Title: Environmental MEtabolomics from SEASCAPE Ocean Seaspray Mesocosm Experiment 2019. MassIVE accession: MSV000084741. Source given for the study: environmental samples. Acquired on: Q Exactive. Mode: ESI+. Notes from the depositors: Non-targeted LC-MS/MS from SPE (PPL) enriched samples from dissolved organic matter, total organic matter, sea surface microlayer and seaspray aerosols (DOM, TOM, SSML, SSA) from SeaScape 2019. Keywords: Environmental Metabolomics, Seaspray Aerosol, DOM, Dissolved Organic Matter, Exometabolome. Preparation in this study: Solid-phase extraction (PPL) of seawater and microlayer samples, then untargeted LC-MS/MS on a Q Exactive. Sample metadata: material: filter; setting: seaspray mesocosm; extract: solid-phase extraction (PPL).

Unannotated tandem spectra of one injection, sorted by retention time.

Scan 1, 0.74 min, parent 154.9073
  60.9130 1
  66.9131 1
  72.9110 1
  72.9368 1
  73.0756 2
  80.8758 1
  95.0477 1
  106.0146 1
  109.0639 2
  109.1004 2
  113.9630 2
  131.9735 2
  137.0587 1
  154.9072 100

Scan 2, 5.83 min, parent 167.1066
  79.0541 9
  81.0699 9
  93.0697 10
  97.1005 10
  107.0853 50
  109.0645 44
  121.0645 11
  121.1010 27
  122.0711 25
  123.0805 7
  125.0596 7
  125.0959 34
  131.0854 7
  139.0753 6
  139.0976 32
  140.0816 5
  149.0961 47
  167.1044 100

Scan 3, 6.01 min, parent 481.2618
  480.2415 11
  481.2615 100

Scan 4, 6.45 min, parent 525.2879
  481.2604 1
  525.2875 100

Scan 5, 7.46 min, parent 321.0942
  62.0225 4
  98.8887 4
  109.0647 5
  113.9477 4
  131.9998 5
  134.9857 4
  184.0181 4
  205.0844 8
  221.1063 4
  275.1273 5
  275.1627 8
  303.1592 5
  321.0950 100

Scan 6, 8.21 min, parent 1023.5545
  50.0606 5
  81.0409 3
  89.9432 3
  96.9156 3
  174.1799 3
  182.9198 3
  183.1146 3
  236.1971 3
  244.0919 3
  259.0211 3
  300.3493 4
  312.3233 3
  451.3173 3
  727.7866 3
  780.9809 3
  925.4980 3
  932.8523 3
  1023.5533 100

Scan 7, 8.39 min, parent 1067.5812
  71.8923 3
  86.0671 3
  152.9150 3
  289.0844 3
  319.9905 4
  400.8447 3
  428.0957 4
  450.1120 3
  702.9860 4
  724.1125 3
  740.0166 3
  1067.5790 100

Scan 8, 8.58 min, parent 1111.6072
  108.1083 3
  119.8989 4
  145.8939 4
  220.0335 3
  254.9240 4
  320.7697 3
  568.7903 3
  588.4437 4
  591.0665 3
  597.7697 4
  738.7576 4
  975.5867 4
  994.2640 4
  1088.1288 3
  1111.6069 100

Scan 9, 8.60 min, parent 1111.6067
  67.1007 3
  205.9711 3
  213.1651 3
  263.2520 4
  273.1463 4
  304.7280 3
  323.0624 4
  400.7272 4
  416.6841 4
  522.3906 6
  573.0622 3
  720.7372 3
  812.9647 3
  841.2783 3
  878.4421 3
  941.2296 3
  1001.5215 3
  1111.6060 100

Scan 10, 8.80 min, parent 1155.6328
  77.0641 6
  79.9384 6
  104.0009 7
  159.8985 6
  300.9331 6
  360.6802 6
  412.8499 7
  453.1031 6
  459.3426 6
  494.4474 6
  586.6006 7
  912.5306 7
  926.7717 6
  981.2738 7
  1155.6315 100

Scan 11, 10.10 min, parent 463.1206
  365.1193 11
  463.1211 100

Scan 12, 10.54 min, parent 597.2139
  227.0884 22
  273.0934 5
  365.1203 100
  391.1347 23
  393.1508 7
  435.1229 6
  481.1310 90
  597.2156 55
